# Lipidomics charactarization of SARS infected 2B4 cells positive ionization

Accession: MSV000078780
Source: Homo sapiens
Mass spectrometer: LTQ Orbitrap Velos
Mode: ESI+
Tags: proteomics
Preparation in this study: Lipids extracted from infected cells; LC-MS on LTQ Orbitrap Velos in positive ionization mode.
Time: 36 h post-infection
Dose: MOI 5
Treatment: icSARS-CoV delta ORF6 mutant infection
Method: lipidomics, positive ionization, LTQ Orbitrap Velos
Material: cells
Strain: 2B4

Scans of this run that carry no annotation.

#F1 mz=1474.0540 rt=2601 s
#1 706.6113  607
#2 714.6577  800
#3 718.7914  255
#4 730.7205  221
#5 732.6930  268
#6 739.6864  156
#7 742.7041  224
#8 744.6259  851
#9 750.5981  153
#10 760.7769  638
#11 768.7924  999
#12 770.7199  220
#13 782.6147  236
#14 921.4250  128
#15 926.8864  155
#16 952.8425  211
#17 1415.0615  214
#18 1416.6168  148

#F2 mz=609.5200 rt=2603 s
#1 201.0747  39
#2 203.1809  51
#3 261.2612  40
#4 269.2770  86
#5 277.2156  65
#6 279.2400  999
#7 281.1486  49
#8 285.1762  78
#9 287.2269  45
#10 305.2512  251
#11 311.2313  75
#12 355.0763  366
#13 451.4322  37
#14 517.4980  60
#15 535.6016  58
#16 553.3851  123
#17 591.5790  480
#18 592.4906  39

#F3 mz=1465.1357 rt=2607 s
#1 704.6452  521
#2 705.6538  659
#3 718.6506  101
#4 719.5955  66
#5 730.7440  73
#6 731.6429  124
#7 734.5732  97
#8 760.6869  999
#9 761.6089  646
#10 762.7499  69
#11 774.6886  76
#12 775.6736  75
#13 888.7948  48
#14 917.6886  86
#15 943.7480  585
#16 944.7466  161
#17 945.6405  79
#18 1406.2419  108

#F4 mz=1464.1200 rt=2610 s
#1 703.6110  125
#2 704.6165  813
#3 705.6489  19
#4 718.6659  110
#5 730.6765  79
#6 732.7026  25
#7 734.6332  102
#8 760.6294  999
#9 761.6062  127
#10 774.6960  133
#11 775.9095  20
#12 845.7938  12
#13 885.7852  28
#14 886.5762  27
#15 887.6858  39
#16 943.7893  222
#17 944.7743  198
#18 1405.1859  43

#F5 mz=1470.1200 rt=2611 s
#1 707.1726  26
#2 708.6480  29
#3 709.6086  20
#4 734.5976  672
#5 735.5908  999
#6 736.6234  610
#7 737.8090  12
#8 748.6882  143
#9 749.7155  179
#10 750.6560  81
#11 762.7264  20
#12 763.6815  22
#13 860.5883  19
#14 917.6158  22
#15 918.6621  77
#16 919.6969  46
#17 920.5177  12
#18 1411.1923  59

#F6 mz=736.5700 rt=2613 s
#1 184.0256  999
#2 185.0132  324
#3 186.0339  118
#4 378.2770  19
#5 497.4242  11
#6 498.3271  13

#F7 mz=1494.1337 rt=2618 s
#1 732.6793  12
#2 733.6216  22
#3 734.6021  919
#4 735.3918  19
#5 748.5781  154
#6 760.6168  999
#7 761.5327  52
#8 762.6689  13
#9 774.7056  147
#10 858.7073  12
#11 884.6769  11
#12 917.6410  58
#13 943.6914  71
#14 1435.2036  64

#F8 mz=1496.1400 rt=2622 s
#1 734.6143  568
#2 735.5878  905
#3 736.5957  552
#4 748.6464  71
#5 749.7122  178
#6 750.6503  77
#7 760.6082  540
#8 761.5955  999
#9 762.5991  633
#10 763.6542  20
#11 774.6642  78
#12 775.6466  160
#13 776.6350  97
#14 918.7490  46
#15 919.7983  40
#16 944.7827  56
#17 945.7000  41
#18 1437.1033  100

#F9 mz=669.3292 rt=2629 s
#1 277.2367  86
#2 295.2142  880
#3 339.9464  259
#4 544.6028  23
#5 545.5798  21
#6 613.4166  44
#7 651.0103  23
#8 652.2271  999

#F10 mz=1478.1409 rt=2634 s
#1 692.6030  65
#2 716.6707  26
#3 717.6566  37
#4 718.6154  999
#5 719.5935  15
#6 732.5847  116
#7 734.6697  79
#8 744.6140  122
#9 748.6273  17
#10 758.7328  16
#11 760.6045  730
#12 761.5518  54
#13 762.6222  37
#14 774.6282  129
#15 786.6166  78
#16 901.7122  28
#17 943.6458  101
#18 1419.1116  78

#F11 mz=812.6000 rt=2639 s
#1 184.0244  999
#2 185.0155  158
#3 186.0146  35
#4 525.4226  13
#5 627.6108  141
#6 752.5433  25
#7 753.5985  16

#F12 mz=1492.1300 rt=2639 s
#1 705.7440  28
#2 706.6875  172
#3 731.5828  51
#4 732.5952  999
#5 733.5244  30
#6 734.6594  79
#7 746.6326  124
#8 758.5995  77
#9 760.6258  954
#10 761.6451  93
#11 774.6464  136
#12 786.7385  161
#13 787.7170  27
#14 915.6565  45
#15 943.7594  102
#16 944.6892  46
#17 969.7775  29
#18 1433.1393  71

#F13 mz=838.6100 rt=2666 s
#1 184.0174  999
#2 185.0099  216
#3 185.9979  48
#4 262.0366  14
#5 525.4971  12
#6 652.6048  16
#7 653.5779  400
#8 654.4995  12

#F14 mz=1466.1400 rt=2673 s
#1 705.6395  69
#2 706.5859  999
#3 707.4021  53
#4 720.6255  115
#5 732.6799  217
#6 733.6456  21
#7 734.6801  156
#8 746.7270  29
#9 748.4127  32
#10 760.6282  896
#11 761.6086  139
#12 762.6031  33
#13 774.7489  144
#14 889.6637  39
#15 917.8147  19
#16 943.6543  152
#17 944.7573  96
#18 1407.1764  75

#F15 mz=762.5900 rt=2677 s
#1 184.0236  999
#2 185.0157  285
#3 186.0064  103
#4 378.2429  194
#5 385.2487  76
#6 744.5715  35

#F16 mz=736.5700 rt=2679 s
#1 184.0151  999
#2 184.9970  285
#3 186.0269  133
#4 359.2972  16
#5 376.2413  18
#6 378.2685  52
#7 497.4144  12
#8 498.3929  13
#9 718.5725  17

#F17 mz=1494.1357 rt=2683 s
#1 706.5946  14
#2 732.6059  69
#3 733.6195  93
#4 734.5975  885
#5 735.5644  17
#6 747.6849  15
#7 748.5873  124
#8 759.9457  35
#9 760.5970  999
#10 761.6331  108
#11 762.6780  38
#12 774.6676  133
#13 775.7142  12
#14 788.7314  11
#15 845.7372  14
#16 917.7207  36
#17 943.7129  55
#18 1435.0732  69

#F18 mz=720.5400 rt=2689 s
#1 184.0182  164
#2 185.0051  18
#3 577.5637  95
#4 578.6078  149
#5 579.5303  999
#6 580.2041  42

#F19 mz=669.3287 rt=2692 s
#1 277.2608  70
#2 295.2732  838
#3 312.3537  11
#4 339.9912  271
#5 613.4701  13
#6 650.9601  23
#7 652.2812  999

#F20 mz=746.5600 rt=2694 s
#1 184.0246  269
#2 184.9265  20
#3 577.5517  16
#4 603.5880  85
#5 604.6223  137
#6 605.5732  999
#7 606.3102  34
#8 703.5093  46

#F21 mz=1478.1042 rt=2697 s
#1 692.7347  76
#2 716.6085  38
#3 717.6190  81
#4 718.6193  999
#5 732.6789  160
#6 734.7055  63
#7 744.6858  112
#8 746.6769  59
#9 748.7165  37
#10 760.6167  772
#11 761.6833  61
#12 762.5817  40
#13 772.7402  31
#14 774.7255  181
#15 786.7090  80
#16 901.6866  47
#17 943.7017  122
#18 1419.3137  78

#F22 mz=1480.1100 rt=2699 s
#1 692.5940  102
#2 706.6602  158
#3 718.6189  469
#4 719.5867  981
#5 720.6446  999
#6 732.6668  425
#7 733.7229  155
#8 734.6573  311
#9 746.7004  385
#10 748.6818  278
#11 760.6394  894
#12 761.6542  609
#13 762.5972  284
#14 774.6827  234
#15 775.7174  132
#16 776.6608  104
#17 788.4728  106
#18 1421.1626  119

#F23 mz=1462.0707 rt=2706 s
#1 504.4767  160
#2 603.6713  633
#3 692.6802  546
#4 704.6795  200
#5 718.6609  402
#6 720.6672  142
#7 730.5037  135
#8 732.8140  274
#9 744.6981  999
#10 746.6486  180
#11 756.7531  113
#12 758.6318  186
#13 760.6392  124
#14 770.5637  382
#15 859.8206  197
#16 884.7704  347
#17 885.7518  453
#18 941.7679  145

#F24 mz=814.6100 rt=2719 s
#1 184.0115  999
#2 184.9987  245
#3 186.0083  97
#4 627.5801  16
#5 628.5629  24
#6 629.5706  766
#7 630.4065  18
#8 631.3927  16
#9 673.5425  295
#10 674.5016  66
#11 691.7047  23
#12 692.4995  11
#13 755.5401  180
#14 756.5736  32
#15 771.5147  359
#16 772.5207  66
#17 796.6941  20
#18 797.6437  22

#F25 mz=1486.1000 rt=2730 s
#1 627.6521  136
#2 692.6691  265
#3 706.7941  191
#4 718.6725  999
#5 731.7123  144
#6 744.7375  213
#7 756.7349  228
#8 766.6514  376
#9 768.7460  717
#10 769.7282  172
#11 770.8123  291
#12 778.9203  124
#13 781.7805  124
#14 784.7856  141
#15 794.7382  228
#16 796.6754  139
#17 966.8630  205
#18 1427.2673  159

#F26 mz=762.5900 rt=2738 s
#1 184.0307  999
#2 185.0113  276
#3 186.0179  112
#4 378.2573  71
#5 385.2656  31
#6 577.5686  11

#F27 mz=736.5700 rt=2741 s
#1 184.0254  999
#2 185.0325  299
#3 186.0274  152
#4 350.2996  12
#5 359.3448  17
#6 376.2977  24
#7 378.2903  62
#8 595.5819  12
#9 693.5396  23
#10 718.6801  35
#11 719.6198  11

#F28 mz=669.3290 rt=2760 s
#1 181.1678  12
#2 277.2528  86
#3 283.2836  23
#4 284.3058  12
#5 295.2612  999
#6 311.3658  25
#7 340.0102  298
#8 523.5817  12
#9 544.6207  37
#10 545.5917  26
#11 557.4225  66
#12 595.3989  19
#13 613.4811  645
#14 614.4448  12
#15 650.8638  43
#16 651.6980  153
#17 652.3450  980
#18 653.2044  13

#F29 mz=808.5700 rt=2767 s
#1 184.0110  999
#2 184.8945  36
#3 496.4373  13
#4 625.5654  135
#5 652.6050  10
#6 653.6023  54
#7 667.6642  18
#8 749.5256  700
#9 750.5526  14
#10 764.5352  13

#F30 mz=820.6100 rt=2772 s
#1 184.0106  999
#2 184.9874  105
#3 185.9585  18
#4 508.4177  13
#5 509.3789  14
#6 550.3212  37
#7 551.4106  61
#8 552.3452  22
#9 554.3891  40
#10 679.6144  380
#11 760.6266  15

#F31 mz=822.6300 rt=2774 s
#1 184.0099  999
#2 184.9897  76
#3 186.0747  21
#4 508.4342  19
#5 551.4834  11
#6 554.3671  14
#7 555.4378  15
#8 637.5793  19
#9 639.5698  47
#10 653.5976  12
#11 679.7596  11
#12 680.5936  18
#13 681.6074  146
#14 763.5247  127
#15 804.4420  12

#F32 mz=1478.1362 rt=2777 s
#1 692.5801  30
#2 717.6348  33
#3 718.6307  955
#4 719.6267  40
#5 732.6406  182
#6 733.6954  53
#7 734.5915  179
#8 744.6183  260
#9 745.7540  22
#10 746.7281  27
#11 758.7808  24
#12 759.6568  32
#13 760.6371  999
#14 774.7045  186
#15 803.7740  32
#16 901.7480  39
#17 943.7661  110
#18 1419.2195  78

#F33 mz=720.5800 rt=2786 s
#1 184.0154  999
#2 185.0082  176
#3 186.0218  65
#4 280.2480  32
#5 478.3403  11
#6 479.3320  26
#7 480.3558  24
#8 577.5264  26
#9 578.5632  36
#10 579.5618  264

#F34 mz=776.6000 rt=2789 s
#1 184.0111  999
#2 184.9939  250
#3 186.0037  86
#4 364.3134  14
#5 385.2673  41
#6 387.2632  125
#7 390.2465  343
#8 391.2610  16
#9 392.2702  121
#10 416.3051  12
#11 418.2858  29
#12 591.5562  21
#13 635.5319  28
#14 758.5674  87

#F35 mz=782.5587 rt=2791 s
#1 184.0135  583
#2 599.5248  159
#3 627.5593  532
#4 628.4907  12
#5 641.5508  60
#6 723.5148  999
#7 724.5610  14

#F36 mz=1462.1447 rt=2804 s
#1 504.4425  12
#2 718.5994  896
#3 719.6593  13
#4 732.6345  124
#5 744.6234  999
#6 745.4911  18
#7 758.6327  117
#8 759.2448  11
#9 829.7869  11
#10 842.5431  11
#11 901.7488  83
#12 927.7256  87
#13 1403.1274  47

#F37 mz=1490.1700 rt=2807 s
#1 504.3917  15
#2 718.6678  47
#3 719.6548  55
#4 720.7192  24
#5 744.6329  807
#6 745.6441  848
#7 746.6495  999
#8 747.6187  22
#9 758.6362  143
#10 759.6866  123
#11 760.6793  148
#12 770.6084  46
#13 771.6816  77
#14 772.6778  59
#15 927.7269  50
#16 928.6794  70
#17 929.7094  51
#18 1431.1296  81

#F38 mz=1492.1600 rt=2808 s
#1 718.6108  837
#2 732.5873  263
#3 744.6279  332
#4 745.6477  172
#5 746.6365  323
#6 747.6443  236
#7 748.6320  365
#8 758.7084  64
#9 760.6296  233
#10 761.6265  34
#11 762.6497  48
#12 774.6227  999
#13 788.6420  162
#14 901.6781  44
#15 929.7441  27
#16 931.6638  27
#17 957.6543  67
#18 1433.2311  101

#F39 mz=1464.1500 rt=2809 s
#1 718.6039  686
#2 719.5944  622
#3 720.6015  414
#4 732.5988  117
#5 733.6239  87
#6 734.6478  65
#7 744.6056  460
#8 745.6349  762
#9 746.6364  999
#10 758.6327  60
#11 759.6150  92
#12 760.6082  124
#13 901.6453  49
#14 902.7288  47
#15 903.6699  40
#16 928.6907  56
#17 929.7126  64
#18 1405.1267  105

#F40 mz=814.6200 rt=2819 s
#1 184.0033  999
#2 184.9838  252
#3 186.0117  58
#4 525.3812  17
#5 529.4454  10
#6 629.5812  192
#7 673.5560  24
#8 755.6157  62
#9 771.5351  21

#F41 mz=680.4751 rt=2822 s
#1 184.0997  38
#2 185.0819  14
#3 262.1927  18
#4 322.0741  18
#5 324.3889  20
#6 331.2271  24
#7 393.3595  22
#8 500.5148  19
#9 535.5887  107
#10 557.4733  75
#11 567.6159  18
#12 568.4892  89
#13 623.4614  213
#14 624.4421  999
#15 625.7117  36
#16 654.3558  17
#17 662.5049  117
#18 663.5090  90

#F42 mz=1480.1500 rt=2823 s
#1 718.6012  538
#2 719.6058  846
#3 720.6041  713
#4 732.5963  131
#5 733.6476  169
#6 734.5900  447
#7 735.6187  191
#8 744.7019  106
#9 745.6125  186
#10 746.6274  589
#11 748.6395  118
#12 760.6210  778
#13 761.6121  999
#14 762.6312  633
#15 774.7419  169
#16 775.6426  143
#17 776.6827  111
#18 1421.0958  212

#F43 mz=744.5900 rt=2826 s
#1 184.0056  999
#2 184.8848  10
#3 480.3204  23
#4 504.3295  100
#5 603.5411  474

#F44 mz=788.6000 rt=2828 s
#1 184.0187  999
#2 185.0133  222
#3 186.0001  78
#4 523.4467  10
#5 603.5607  113
#6 647.5623  16
#7 729.5300  21
#8 745.6088  15

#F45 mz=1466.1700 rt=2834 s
#1 706.6378  79
#2 718.6295  441
#3 719.6243  485
#4 720.6207  870
#5 721.6161  180
#6 722.6156  84
#7 732.6444  103
#8 733.6385  98
#9 734.6463  155
#10 745.6538  119
#11 746.6522  999
#12 747.6533  957
#13 748.6488  699
#14 760.6409  251
#15 761.7186  97
#16 762.6307  97
#17 903.6808  96
#18 1407.2354  140

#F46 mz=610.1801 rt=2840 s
#1 91.0569  44
#2 149.0438  152
#3 167.0543  46
#4 221.0828  291
#5 239.0933  155
#6 281.0494  153
#7 285.0078  453
#8 299.0598  238
#9 344.9738  65
#10 355.0673  999
#11 400.9820  118
#12 415.0335  74
#13 418.9922  90
#14 440.2042  45
#15 441.2064  62
#16 496.2662  79
#17 497.2686  188
#18 498.2715  65

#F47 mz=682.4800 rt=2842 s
#1 264.2986  805
#2 279.2729  93
#3 280.3139  64
#4 283.2578  72
#5 309.3090  92
#6 345.2636  134
#7 395.3590  69
#8 497.3977  84
#9 502.5170  999
#10 504.6780  206
#11 520.5814  321
#12 536.6195  160
#13 558.5345  230
#14 584.6680  99
#15 625.5867  56
#16 626.5031  180
#17 665.6263  461
#18 673.6715  317

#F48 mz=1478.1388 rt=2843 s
#1 718.5936  813
#2 719.6665  26
#3 720.6030  27
#4 732.5950  293
#5 733.7419  26
#6 734.6047  155
#7 744.6113  144
#8 745.6824  19
#9 746.6405  250
#10 748.7227  18
#11 758.6239  50
#12 760.6171  999
#13 761.6958  15
#14 774.6145  141
#15 901.6813  28
#16 917.7742  15
#17 943.7544  65
#18 1419.2035  80

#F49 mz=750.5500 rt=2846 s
#1 184.0067  209
#2 184.9750  79
#3 186.1063  66
#4 187.1002  17
#5 266.3179  31
#6 359.2360  161
#7 361.2632  186
#8 364.2307  999
#9 365.2377  72
#10 386.2759  15
#11 387.2503  410
#12 387.9538  14
#13 390.2473  661
#14 391.3600  15
#15 392.2671  554
#16 609.5580  148
#17 626.5507  15
#18 732.5623  289

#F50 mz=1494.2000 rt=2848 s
#1 720.6367  129
#2 734.6237  93
#3 745.7734  34
#4 746.6547  691
#5 747.6765  999
#6 748.6509  666
#7 749.6042  43
#8 760.6378  209
#9 761.6752  173
#10 762.6703  117
#11 773.6849  28
#12 774.7195  120
#13 775.7019  26
#14 776.7363  22
#15 929.8124  40
#16 930.7485  77
#17 931.7598  67
#18 1435.3041  81

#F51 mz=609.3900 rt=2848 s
#1 221.0817  15
#2 281.0341  17
#3 355.0809  319
#4 371.1218  19
#5 496.3139  47
#6 497.3112  84
#7 551.4778  13
#8 552.4120  234
#9 553.3693  999
#10 554.0140  46
#11 577.1623  15

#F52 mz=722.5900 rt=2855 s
#1 184.0169  999
#2 185.0121  314
#3 186.0015  130
#4 359.2744  25
#5 364.2420  91
#6 607.4619  30
#7 663.4871  566
#8 704.5507  15
#9 705.5847  13

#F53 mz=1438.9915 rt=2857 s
#1 692.6583  62
#2 693.6318  35
#3 718.6643  527
#4 719.6403  587
#5 720.6367  999
#6 721.6501  965
#7 732.6528  122
#8 733.6533  115
#9 734.6964  69
#10 735.6128  141
#11 746.5992  56
#12 747.7176  104
#13 804.7772  27
#14 901.6824  110
#15 902.6002  59
#16 903.8208  56
#17 904.7054  39
#18 1380.2793  89

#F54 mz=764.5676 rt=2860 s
#1 184.0049  372
#2 184.9584  170
#3 186.0643  100
#4 187.0455  30
#5 359.3084  41
#6 373.3057  77
#7 378.2431  999
#8 387.2874  530
#9 392.3124  182
#10 404.3235  137
#11 406.3498  97
#12 579.5597  61
#13 609.5566  34
#14 623.5153  401
#15 624.2103  33
#16 663.5097  126
#17 705.5063  25
#18 746.6145  189

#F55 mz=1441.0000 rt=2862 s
#1 706.7065  12
#2 707.5393  13
#3 718.5644  19
#4 719.8049  38
#5 720.6487  999
#6 721.6252  937
#7 722.5847  96
#8 723.6115  43
#9 733.7814  12
#10 734.6381  131
#11 735.7120  134
#12 736.6891  16
#13 806.8840  17
#14 844.8582  14
#15 845.6643  15
#16 903.6315  61
#17 904.7604  112
#18 1382.2753  78

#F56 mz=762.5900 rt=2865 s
#1 184.0365  999
#2 185.0218  284
#3 186.0231  106
#4 378.3064  39
#5 385.3020  13
#6 498.4623  11
#7 577.5646  55

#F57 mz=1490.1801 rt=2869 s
#1 718.6210  87
#2 720.6198  96
#3 732.5822  18
#4 744.6309  647
#5 745.7236  65
#6 746.6475  999
#7 758.6679  112
#8 760.6334  131
#9 770.7023  78
#10 771.6198  12
#11 772.6523  177
#12 784.6727  17
#13 786.7775  18
#14 927.6860  63
#15 929.7478  50
#16 1431.2272  66

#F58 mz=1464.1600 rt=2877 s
#1 718.6052  574
#2 719.6842  23
#3 720.6431  472
#4 732.6790  96
#5 734.7162  68
#6 744.6655  346
#7 745.6615  33
#8 746.6495  999
#9 747.7658  16
#10 748.6926  14
#11 758.6222  69
#12 760.6613  128
#13 831.7097  15
#14 901.6782  63
#15 903.9200  18
#16 927.7812  39
#17 929.7013  49
#18 1405.2501  63

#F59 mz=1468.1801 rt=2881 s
#1 720.6178  579
#2 721.6381  966
#3 722.6300  496
#4 734.6337  90
#5 735.6672  131
#6 736.6475  82
#7 746.6437  559
#8 747.6469  999
#9 748.6456  626
#10 760.6135  81
#11 761.6866  159
#12 762.6309  106
#13 904.6981  75
#14 905.7865  56
#15 929.7064  31
#16 930.7148  81
#17 931.7483  49
#18 1409.1877  138

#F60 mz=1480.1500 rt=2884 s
#1 718.6559  26
#2 719.6169  50
#3 720.6163  999
#4 721.7201  23
#5 732.6317  17
#6 733.6771  36
#7 734.6019  324
#8 746.7025  326
#9 747.6472  69
#10 748.7283  66
#11 760.5753  732
#12 761.5049  74
#13 762.5999  27
#14 774.6373  142
#15 903.7959  54
#16 917.7449  23
#17 943.6769  99
#18 1421.1223  89
